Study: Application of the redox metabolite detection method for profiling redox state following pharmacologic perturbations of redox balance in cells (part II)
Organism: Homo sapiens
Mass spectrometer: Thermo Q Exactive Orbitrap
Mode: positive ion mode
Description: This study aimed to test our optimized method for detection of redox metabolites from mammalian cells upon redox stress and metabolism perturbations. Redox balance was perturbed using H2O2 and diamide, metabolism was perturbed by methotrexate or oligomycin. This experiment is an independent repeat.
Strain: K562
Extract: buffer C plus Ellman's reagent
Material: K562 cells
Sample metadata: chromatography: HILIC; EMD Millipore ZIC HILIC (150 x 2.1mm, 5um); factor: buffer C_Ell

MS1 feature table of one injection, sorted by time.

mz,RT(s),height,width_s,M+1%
177.091,459,4.8e4,9,-
162.105,461,8.7e5,11,-
162.119,461,7.5e5,13,-
164.116,461,5.9e5,15,-
162.104,461,4.2e5,11,-
162.118,461,4.0e5,9,-
417.209,461,1.9e5,11,-
162.167,461,1.8e5,9,-
372.065,461,1.5e5,65,-
307.064,461,1.3e5,20,32
285.081,461,1.1e5,20,-
230.113,461,1.0e5,20,-
172.152,461,1.0e5,26,-
195.101,461,9.1e4,50,-
177.113,461,8.6e4,48,-
560.469,461,7.5e4,59,-
222.043,461,6.2e4,11,-
162.107,463,6.6e5,11,-
279.101,463,2.7e5,229,-
162.057,463,1.8e5,11,-
146.123,463,1.3e5,9,-
128.953,463,1.1e5,17,-
153.041,463,9.6e4,15,-
304.248,463,9.4e4,17,-
172.133,463,6.0e4,9,-
162.121,466,3.7e5,17,-
371.112,466,1.4e5,15,-
147.115,466,7.5e4,11,-
229.093,466,7.0e4,9,-
261.242,466,6.4e4,15,-
225.098,468,1.0e5,22,-
251.075,468,9.6e4,13,-
620.435,468,7.7e4,28,-
157.097,468,7.3e4,26,-
213.063,470,4.4e5,15,-
230.186,470,2.6e5,17,-
405.570,470,2.4e5,13,36
854.093,470,1.1e5,13,-
195.074,470,8.4e4,17,-
318.079,470,7.3e4,9,-
407.110,470,6.9e4,11,-
151.112,470,6.6e4,35,-
277.089,472,1.0e6,13,10
156.102,472,9.2e5,13,-
385.128,472,7.2e5,15,15
219.026,472,4.9e5,17,-
193.095,472,3.2e5,50,-
236.014,472,2.9e5,30,-
832.114,472,2.4e5,15,-
129.066,472,2.0e5,13,-
392.192,472,1.6e5,15,-
386.146,472,1.3e5,13,-
488.177,472,8.9e4,11,-
226.025,472,8.5e4,15,-
293.063,472,8.3e4,11,-
192.086,472,8.1e4,9,-
189.123,472,7.5e4,15,-
576.410,472,7.5e4,39,-
176.105,472,6.8e4,9,-
335.157,472,6.8e4,11,-
400.244,472,6.5e4,28,-
154.134,472,6.3e4,22,-
160.097,472,6.2e4,24,-
117.139,472,5.0e4,9,-
110.071,472,4.7e4,9,-
213.123,474,9.4e5,17,12
147.022,474,5.2e5,22,-
376.026,474,5.1e5,37,-
391.101,474,5.1e5,13,-
261.120,474,3.3e5,22,-
220.071,474,2.2e5,13,-
112.076,474,1.9e5,15,-
89.034,474,1.8e5,22,-
414.140,474,1.7e5,17,-
316.188,474,1.5e5,24,-
413.083,474,1.3e5,15,-
221.113,474,1.2e5,13,-
274.187,474,1.1e5,17,-
158.081,474,9.9e4,17,-
414.177,474,9.4e4,15,-
212.084,474,8.2e4,26,-
390.105,474,8.2e4,11,-
399.080,474,7.9e4,11,-
216.066,474,7.8e4,20,-
227.175,474,7.5e4,24,-
624.172,474,7.3e4,11,-
407.075,474,6.8e4,11,-
224.064,474,6.1e4,9,-
202.082,476,1.0e6,15,8
145.049,476,5.3e5,17,-
241.129,476,4.9e5,13,-
198.097,476,4.1e5,20,-
127.039,476,2.9e5,17,-
85.028,476,2.7e5,22,-
249.108,476,2.7e5,13,-
114.066,476,1.3e5,15,-
143.081,476,1.3e5,17,-
203.139,476,1.0e5,13,-
222.097,476,9.9e4,11,-
186.160,476,7.0e4,26,-
111.055,476,5.6e4,15,-
97.028,476,5.4e4,11,-
225.196,476,5.2e4,22,-
148.097,479,1.1e6,17,6
314.084,479,6.3e5,15,14
130.086,479,2.2e5,17,-
215.035,479,1.2e5,22,-
163.060,479,1.1e5,15,-
256.081,479,1.0e5,15,-
337.160,479,9.5e4,13,-
328.106,479,8.6e4,11,-
246.108,479,8.5e4,9,-
384.179,479,8.3e4,13,-
203.223,479,7.9e4,28,-
451.302,479,7.2e4,24,-
166.107,479,6.9e4,37,-
401.114,479,6.4e4,17,-
330.058,479,6.3e4,11,-
121.040,479,5.3e4,15,-
126.102,479,4.9e4,15,-
332.999,479,4.7e4,24,-
244.129,481,7.6e5,15,11
149.027,481,6.7e5,13,-
274.092,481,4.4e5,15,-
204.009,481,2.7e5,11,-
237.196,481,1.5e5,61,-
210.017,481,1.3e5,13,-
181.008,481,1.3e5,13,-
355.234,481,1.1e5,17,-
172.067,481,1.1e5,11,-
89.107,481,8.0e4,35,-
131.118,481,8.0e4,30,-
170.129,481,7.3e4,22,-
74.060,481,6.5e4,24,-
198.124,481,6.2e4,22,-
213.094,481,6.0e4,24,-
142.086,481,5.3e4,22,-
128.953,481,5.0e4,11,-
353.120,481,5.0e4,13,-
357.282,481,4.4e4,13,-
405.189,483,2.8e5,17,-
236.150,483,2.3e5,13,-
151.096,483,1.2e5,67,-
471.292,483,1.1e5,13,-
257.152,483,5.0e4,9,-
110.071,483,4.9e4,13,-
191.111,483,4.5e4,15,-
224.113,485,1.9e5,17,-
440.205,485,1.3e5,50,-
377.030,485,1.2e5,15,-
288.166,485,1.1e5,11,-
243.108,485,9.9e4,20,-
100.076,485,9.4e4,22,-
229.129,485,8.0e4,13,-
300.169,485,7.0e4,17,-
161.165,485,6.3e4,15,-
185.056,485,6.2e4,11,-
128.107,485,5.5e4,9,-
112.087,485,5.0e4,11,-
167.107,485,4.8e4,15,-
532.439,485,4.8e4,13,-
664.460,485,4.4e4,9,-
247.129,487,5.3e5,19,-
209.003,487,2.5e5,11,-
270.154,487,1.4e5,13,-
225.048,487,1.1e5,13,-
306.129,487,1.0e5,11,-
263.052,487,8.6e4,9,-
169.133,487,5.8e4,28,-
358.201,487,5.8e4,22,-
150.027,487,5.2e4,13,-
95.060,487,4.7e4,11,-
169.122,487,4.5e4,9,-
530.997,490,3.2e5,9,-
279.118,490,3.0e5,17,-
231.145,490,2.8e5,15,-
207.086,490,1.9e5,13,-
226.082,490,1.2e5,24,-
242.123,490,1.0e5,13,-
221.113,490,8.7e4,9,-
210.080,490,5.7e4,9,-
364.136,490,4.5e4,9,-
204.087,492,4.9e5,13,-
361.208,492,2.5e5,15,-
406.131,492,2.3e5,32,-
117.066,492,1.5e5,13,-
276.144,492,1.2e5,11,-
213.015,492,1.0e5,9,-
186.076,492,9.5e4,11,-
150.076,492,8.7e4,13,-
283.139,492,8.5e4,17,-
291.021,492,7.6e4,9,-
261.242,492,7.0e4,11,-
444.245,492,6.7e4,11,-
120.065,492,6.7e4,35,-
269.039,494,8.7e5,11,-
259.092,494,8.7e5,13,12
203.102,494,6.2e5,19,-
227.102,494,3.6e5,30,-
398.008,494,2.5e5,37,-
